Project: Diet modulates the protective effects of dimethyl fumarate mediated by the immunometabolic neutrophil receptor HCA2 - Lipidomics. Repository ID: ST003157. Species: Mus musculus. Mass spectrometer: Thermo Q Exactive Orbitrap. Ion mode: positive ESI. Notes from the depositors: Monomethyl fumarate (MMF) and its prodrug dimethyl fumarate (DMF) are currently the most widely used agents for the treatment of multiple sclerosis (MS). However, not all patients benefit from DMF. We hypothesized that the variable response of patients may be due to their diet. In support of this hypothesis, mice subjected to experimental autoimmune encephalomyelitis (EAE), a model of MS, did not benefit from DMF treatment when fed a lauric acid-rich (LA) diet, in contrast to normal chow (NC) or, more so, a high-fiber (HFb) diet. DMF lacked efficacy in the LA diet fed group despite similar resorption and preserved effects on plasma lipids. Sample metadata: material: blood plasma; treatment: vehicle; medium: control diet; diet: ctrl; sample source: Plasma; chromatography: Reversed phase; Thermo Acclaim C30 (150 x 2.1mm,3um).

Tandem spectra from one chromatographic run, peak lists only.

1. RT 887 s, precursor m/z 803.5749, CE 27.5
184.074:100 185.077:14 91.953:14 164.009:11 86.097:6 120.966:5

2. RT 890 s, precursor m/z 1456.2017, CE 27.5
652.603:100 653.606:75 776.593:57 777.597:45 835.668:15 146.982:13 836.672:10 819.235:6 999.411:5 331.652:5

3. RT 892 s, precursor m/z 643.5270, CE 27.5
91.951:100 643.522:85 412.971:16 241.121:14 270.172:13 370.039:12 336.387:12 103.115:11 65.982:9

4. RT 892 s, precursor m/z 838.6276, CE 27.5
655.616:100 146.982:81 86.097:46 779.605:45 654.610:39 653.607:26 184.074:25 91.952:10 87.100:10 778.600:7

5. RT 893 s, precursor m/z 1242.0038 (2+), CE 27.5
652.602:100 776.596:89 835.669:47 777.598:30 653.606:30 836.672:18

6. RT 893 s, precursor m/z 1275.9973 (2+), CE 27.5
776.595:100 652.602:92 835.670:68 777.596:28 653.605:25 836.672:22

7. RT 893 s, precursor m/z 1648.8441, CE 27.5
652.602:100 776.595:72 835.669:26 653.605:7 146.982:6 777.596:5

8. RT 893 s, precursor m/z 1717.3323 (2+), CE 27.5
776.596:100 835.670:96 652.603:79 836.672:55 777.596:45 653.606:36 654.610:4

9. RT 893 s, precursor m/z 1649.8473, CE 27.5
652.602:100 653.606:77 776.595:67 777.598:59 835.669:23 836.671:22 146.982:9 654.608:4

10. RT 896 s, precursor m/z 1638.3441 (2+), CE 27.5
776.600:100 835.673:89 652.602:88 777.597:63 653.609:49 836.677:44 2619.943:26 2687.975:24 1805.467:24 1801.234:22

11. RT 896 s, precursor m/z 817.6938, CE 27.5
184.074:100 185.077:15 186.078:4 86.097:4

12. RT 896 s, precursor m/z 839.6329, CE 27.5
146.982:100 184.074:79 86.097:38 656.562:36 634.593:19 780.580:13 91.953:8 147.986:8 655.607:6 654.613:6

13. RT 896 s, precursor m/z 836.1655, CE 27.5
652.603:100 146.982:30 86.097:29 776.594:26 653.606:25 91.954:9 777.594:8 91.948:6 652.712:4

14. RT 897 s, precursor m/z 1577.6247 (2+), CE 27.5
776.597:100 652.602:89 1199.821:79 835.670:68 1200.820:54 777.599:40 653.603:33 836.672:30 1520.961:18 3113.558:18

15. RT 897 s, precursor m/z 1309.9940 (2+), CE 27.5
776.596:100 652.603:95 835.668:72 653.607:32 777.595:25 836.676:25 2593.317:9 1142.052:6 821.502:6 646.017:6

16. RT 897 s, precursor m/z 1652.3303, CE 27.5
653.603:100 652.602:98 776.590:75 777.600:64 654.608:48 778.606:34 835.667:23 146.982:23 655.601:20 779.567:19

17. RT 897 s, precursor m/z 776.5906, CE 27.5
184.074:100 652.602:98 239.096:42 241.093:35 146.982:31 225.043:29 301.062:25 167.056:25 240.096:24 227.042:21

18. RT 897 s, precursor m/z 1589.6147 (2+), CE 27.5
776.595:100 652.603:97 835.669:52 777.605:43 653.607:42 836.675:19 697.083:13 648.680:12 590.713:11

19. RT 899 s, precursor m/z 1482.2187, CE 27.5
652.602:100 776.595:75 835.668:23 146.982:12

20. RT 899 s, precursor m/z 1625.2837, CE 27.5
652.601:100 776.595:53 835.671:29 626.590:27 653.610:26 146.982:26 812.616:19 629.554:17 627.592:16 777.604:14

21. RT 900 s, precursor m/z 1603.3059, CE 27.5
184.074:100 652.609:15 838.779:11 455.105:10 370.891:8 425.829:8 301.296:7 284.538:7 275.077:7 185.078:6

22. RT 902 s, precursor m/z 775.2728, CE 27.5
184.074:100 239.096:18 240.096:14 167.057:11 241.095:9 225.045:9 91.954:8 185.079:7 299.064:7 226.044:6

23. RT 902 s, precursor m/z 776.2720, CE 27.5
184.074:100 652.596:19 91.949:19 185.078:13 225.043:11 240.096:11 239.096:11 241.093:10 146.983:8 227.040:7

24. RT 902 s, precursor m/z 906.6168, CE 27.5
146.982:100 779.565:48 655.573:40 86.097:36 838.627:25 633.582:24 91.954:24 91.948:20 685.553:14 754.019:13

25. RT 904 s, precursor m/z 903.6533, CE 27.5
652.602:100 776.595:57 86.097:22 146.982:16 835.672:11 184.074:9 91.951:7

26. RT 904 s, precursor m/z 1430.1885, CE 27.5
626.588:100 750.579:80 809.652:35 146.983:11 750.449:5 652.605:5 919.521:4

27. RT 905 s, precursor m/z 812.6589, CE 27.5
146.982:100 86.097:35 184.074:34 629.542:26 607.568:20 753.548:10 628.596:4

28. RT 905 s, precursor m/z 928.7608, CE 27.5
91.954:100 91.948:62 250.809:38 472.004:33 597.128:32 503.291:32 297.771:31 79.037:27

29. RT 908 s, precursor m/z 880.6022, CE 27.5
146.982:100 629.548:46 753.547:37 86.097:30 607.567:29 812.616:26 91.954:25 184.074:18 782.136:9 503.966:8

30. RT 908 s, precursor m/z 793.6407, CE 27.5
264.270:100 265.273:63 184.074:34 185.077:12 252.270:11 282.281:9 186.078:8 91.952:7 283.285:6 253.273:5

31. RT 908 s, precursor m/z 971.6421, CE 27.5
652.603:100 776.598:52 91.951:46 146.982:25 835.660:15 404.012:12 86.097:11 483.418:10

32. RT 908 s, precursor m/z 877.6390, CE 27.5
626.587:100 750.580:67 184.074:27 86.097:22 146.982:17 809.653:16

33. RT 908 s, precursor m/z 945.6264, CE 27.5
626.587:100 750.578:60 86.097:29 91.950:26 146.982:18 809.644:17 626.490:9 492.733:7 649.816:7 200.841:6

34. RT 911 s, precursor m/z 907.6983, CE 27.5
907.702:100 91.951:41 627.459:27 309.205:25 146.982:25 656.565:16 222.928:13 535.036:12 216.820:11 195.239:10

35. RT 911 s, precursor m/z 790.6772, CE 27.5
184.074:100

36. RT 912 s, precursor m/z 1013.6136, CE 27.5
750.581:100 626.586:85 91.952:52 809.645:42 86.097:15 728.003:14 513.337:12 257.125:12 852.583:11 443.306:11

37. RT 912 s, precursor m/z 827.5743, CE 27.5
184.074:100 827.577:26 185.077:12 91.953:9 167.980:8 86.097:7 91.947:6

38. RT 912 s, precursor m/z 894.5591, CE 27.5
184.074:100 826.576:66 626.583:23 91.955:19 750.574:18 91.948:17 86.097:17 185.077:14 146.983:14 186.078:10

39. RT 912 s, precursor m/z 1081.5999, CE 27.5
91.952:100 626.587:90 750.583:89 809.651:29 146.982:24 511.752:21 749.194:21 364.905:20 444.190:19 296.857:17

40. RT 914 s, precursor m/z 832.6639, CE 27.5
832.666:100 184.074:2 91.950:1 700.611:1 652.594:1 91.955:1 339.907:1

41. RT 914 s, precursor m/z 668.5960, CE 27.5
668.598:100 91.950:4 192.015:1 102.106:1 71.086:1 144.112:1

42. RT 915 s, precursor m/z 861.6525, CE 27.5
861.664:100 678.614:71 581.418:52 91.950:50 263.162:40 86.097:28 376.925:17 362.227:15 367.708:15 784.472:15

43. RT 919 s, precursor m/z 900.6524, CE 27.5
832.667:100 91.951:82 888.578:29 745.475:28 158.906:27 75.043:19 74.053:18 79.036:18

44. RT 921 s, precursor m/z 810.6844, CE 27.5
184.074:100 264.269:79 627.590:75 146.982:30 86.097:27 751.584:25 626.585:11 91.951:11 252.269:9 282.279:6

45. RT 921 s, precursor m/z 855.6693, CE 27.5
91.950:100 184.075:88 855.663:85 281.175:48 740.015:29

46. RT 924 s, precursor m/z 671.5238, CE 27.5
671.525:100 615.463:12 567.444:10 585.450:9 91.948:7 91.954:7 529.391:5 485.325:5 473.325:5 559.401:4

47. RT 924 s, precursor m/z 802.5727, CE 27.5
184.074:100 802.572:44 185.077:17 167.980:17 91.951:10 185.991:6 759.526:5 186.079:5 86.097:5

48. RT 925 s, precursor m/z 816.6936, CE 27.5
184.074:100 185.078:4

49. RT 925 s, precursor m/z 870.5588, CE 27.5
802.573:100 184.074:85 91.951:34 185.078:13 821.203:9 495.043:9 431.833:9 448.108:8 142.127:8 137.081:8

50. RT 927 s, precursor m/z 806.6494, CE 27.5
806.651:100 184.074:5 91.954:1 91.948:1 387.290:1 626.586:1 466.078:1 560.343:1

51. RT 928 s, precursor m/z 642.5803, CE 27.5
642.581:100 91.951:28 261.772:7 353.241:7 272.151:7 594.629:7 393.912:6 77.984:6 192.201:6 89.124:6

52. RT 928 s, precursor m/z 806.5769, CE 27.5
184.074:100 387.293:22 626.592:15 91.948:13 91.954:11

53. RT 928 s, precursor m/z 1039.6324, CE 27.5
776.595:100 652.601:99 91.952:92 835.662:47 312.971:19 146.982:19 821.091:18 868.541:18 195.026:16 449.514:15

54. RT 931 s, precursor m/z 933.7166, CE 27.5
933.721:100 91.951:43 335.221:35 653.470:20 316.301:9 270.016:9 81.070:9 293.136:9

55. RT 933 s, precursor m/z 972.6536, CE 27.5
653.606:100 777.594:59 91.950:39 86.097:23 146.981:22 770.426:21 475.748:20 602.992:19 245.768:19 242.822:18

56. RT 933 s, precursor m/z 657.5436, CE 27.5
657.544:100 91.951:43 400.879:13 266.018:12 439.418:11 165.008:11

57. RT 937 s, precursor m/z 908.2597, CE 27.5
91.949:100 91.058:56 359.027:41 299.063:40 239.096:38 355.070:36 330.224:26 523.408:25

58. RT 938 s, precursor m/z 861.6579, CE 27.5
861.664:100 91.954:60 91.948:30 581.413:28 621.483:27 773.187:26 406.664:24 163.032:20 126.970:19 168.920:18

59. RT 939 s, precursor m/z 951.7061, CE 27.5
91.954:100 91.948:89 791.544:62 951.702:61 382.033:58 784.549:57 700.731:52 379.940:52 452.984:51 206.056:50

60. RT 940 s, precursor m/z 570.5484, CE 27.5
570.547:100 57.070:74 95.086:71 71.086:66 91.954:64 109.102:58 81.070:48 91.948:38 121.102:33 69.070:27

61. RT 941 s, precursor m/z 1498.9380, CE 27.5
204.088:100 264.269:70 186.077:46 144.066:22 138.055:20 126.055:19 878.341:16 871.228:16 993.559:15 646.636:15

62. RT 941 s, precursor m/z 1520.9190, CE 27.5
1213.832:100 134.871:9 1234.545:9 341.908:9 1010.750:8 514.476:8 565.459:8 1150.260:7 214.099:7 405.099:7

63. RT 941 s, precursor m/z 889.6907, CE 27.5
91.952:100 889.685:73 609.448:35 328.357:21 649.910:21 453.051:21

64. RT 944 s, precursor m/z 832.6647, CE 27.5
832.667:100 184.075:28 91.952:18 557.533:5 523.492:5 302.260:5 321.900:5 307.283:4 346.085:4 413.685:4

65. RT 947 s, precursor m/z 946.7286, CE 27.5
337.275:100 91.954:34 219.175:27 392.296:18 201.996:14 203.825:13 227.072:12 745.572:12 137.152:12 82.080:11

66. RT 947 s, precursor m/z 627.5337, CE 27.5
627.535:100 91.951:61 558.714:25 539.195:25 437.240:22 508.710:22 248.313:21 169.810:20 128.065:19

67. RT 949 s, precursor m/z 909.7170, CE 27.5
909.718:100 629.476:17 311.220:16 337.234:15 91.949:15 91.954:12 631.492:11 653.472:9 101.080:7 623.684:7

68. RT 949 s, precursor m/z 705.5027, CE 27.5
579.359:100 453.223:97 91.952:95 705.504:83 327.079:55 544.541:37 420.468:36 119.108:31 361.723:31 126.063:30

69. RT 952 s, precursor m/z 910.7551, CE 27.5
91.948:100 91.954:82 769.338:54 138.088:51 499.158:49 89.925:48 128.167:45 184.079:45 70.003:43

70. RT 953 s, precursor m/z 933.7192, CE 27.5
933.719:100 653.479:41 335.218:35 91.951:20 732.577:6 599.502:6 120.048:5 492.717:5 277.916:5 825.493:5

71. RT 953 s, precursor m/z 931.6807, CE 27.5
91.949:100 81.070:54 381.189:50 168.988:48 292.301:43 139.999:37

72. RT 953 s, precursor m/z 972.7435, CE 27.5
91.951:100 613.559:52 712.248:38 85.102:36 482.774:33 315.921:33 452.493:31

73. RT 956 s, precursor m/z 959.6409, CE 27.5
640.602:100 764.594:62 86.097:24 91.951:15 823.661:14 146.982:13 84.955:5 904.014:5 339.758:4

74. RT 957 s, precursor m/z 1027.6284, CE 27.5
640.602:100 764.595:90 823.669:44 91.952:32 86.097:20 146.982:13 668.658:6 541.677:6 684.706:5 190.242:5

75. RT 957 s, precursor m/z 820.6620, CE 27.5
820.667:100 91.954:15 184.074:13 570.536:6 587.084:6 265.918:5

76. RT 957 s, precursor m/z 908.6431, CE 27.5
640.601:100 764.595:65 91.953:35 86.097:32 823.669:24 146.982:22 840.576:22 238.996:13 634.625:12 198.082:12

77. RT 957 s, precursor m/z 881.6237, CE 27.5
640.604:100 764.595:86 86.097:37 91.949:32 823.661:30 146.983:29 91.954:24 184.074:20 126.066:17 98.050:13

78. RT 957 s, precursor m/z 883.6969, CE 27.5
883.704:100 91.950:48 309.204:35 764.590:30 640.609:26 627.457:24 603.459:23 847.502:16 532.199:14 639.139:12

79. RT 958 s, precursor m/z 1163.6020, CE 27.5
764.599:100 640.602:97 823.661:65 91.950:55 86.097:20 553.750:20 858.038:18 297.229:18 878.417:18

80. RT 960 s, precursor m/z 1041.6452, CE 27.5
764.596:100 640.602:79 91.949:41 823.667:39 91.955:28 86.097:14 234.198:14 180.909:14 455.363:14

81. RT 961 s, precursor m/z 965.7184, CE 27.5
91.950:100 606.555:63 965.719:38 605.548:32 559.239:27 446.480:26 373.439:24 136.965:23 150.835:23

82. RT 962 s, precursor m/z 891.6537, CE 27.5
640.603:100 764.595:65 86.097:22 146.982:17 823.671:16 91.953:5

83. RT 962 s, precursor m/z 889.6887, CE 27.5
889.695:100 609.453:42 291.193:19 91.949:10 621.490:7 98.854:7 337.284:5 273.183:4 887.826:4 417.113:4

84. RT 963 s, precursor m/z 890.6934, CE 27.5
890.696:100 610.452:28 91.954:25 291.193:16 184.075:14 91.948:12 609.451:11 222.014:11 560.410:9 205.992:8

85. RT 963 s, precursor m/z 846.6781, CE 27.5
239.096:100 225.043:56 299.062:43 167.056:35 846.681:34 184.074:25 221.085:22 295.102:15 91.953:14 149.045:13

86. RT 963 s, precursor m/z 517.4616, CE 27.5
517.464:100 91.949:11 91.954:9 191.107:6 149.096:6 205.158:6 247.169:5 199.037:5 483.381:5 163.112:5

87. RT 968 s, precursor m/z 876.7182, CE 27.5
184.074:100 91.952:6 86.097:4

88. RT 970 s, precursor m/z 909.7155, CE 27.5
909.721:100 335.219:38 91.953:29 629.475:22 653.471:22 641.602:15 508.103:9 101.080:8 224.156:8 233.942:8

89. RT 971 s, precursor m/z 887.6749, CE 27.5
887.676:100 91.950:68 289.179:59 607.432:56 91.955:36 95.900:19 585.855:19 63.996:16

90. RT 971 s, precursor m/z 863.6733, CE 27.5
863.678:100 91.949:42 592.548:21 652.385:17 829.078:17 465.850:16 470.197:15 65.927:13

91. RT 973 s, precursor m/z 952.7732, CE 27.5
91.953:100 779.598:36 527.960:28 720.083:27 626.233:26 256.127:26 637.990:23 79.933:19

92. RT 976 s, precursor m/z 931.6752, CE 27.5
91.950:100 651.463:69 602.522:37 85.059:29 297.212:26 136.930:26 162.899:24

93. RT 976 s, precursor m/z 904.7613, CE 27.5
184.074:100 91.954:21 91.948:15 718.177:10 861.354:9 157.800:9 164.087:9

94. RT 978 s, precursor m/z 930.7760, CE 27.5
91.948:100 91.954:63 184.074:56 81.070:52 67.055:49 95.086:49 349.109:40 264.054:39 207.789:37 227.923:37

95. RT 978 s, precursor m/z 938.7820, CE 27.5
91.952:100 802.566:49 372.457:29 80.098:25

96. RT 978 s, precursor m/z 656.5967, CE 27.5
656.597:100 91.954:21 439.378:16 91.947:10 381.840:7 459.196:7 121.977:7 95.961:6 87.992:6 50.060:4

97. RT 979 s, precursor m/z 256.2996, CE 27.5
256.301:100 91.952:4

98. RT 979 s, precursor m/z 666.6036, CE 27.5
91.953:100 625.930:35 99.060:30 166.028:30 190.230:29 95.009:29 257.867:29 91.947:28 174.866:27 71.025:26

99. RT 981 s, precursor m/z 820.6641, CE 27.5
820.666:100 184.075:3 91.954:3 275.317:1 234.272:1

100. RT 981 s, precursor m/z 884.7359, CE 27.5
91.949:100 184.074:35 770.060:35 458.274:33 696.882:31 652.956:30 201.173:26 75.886:25
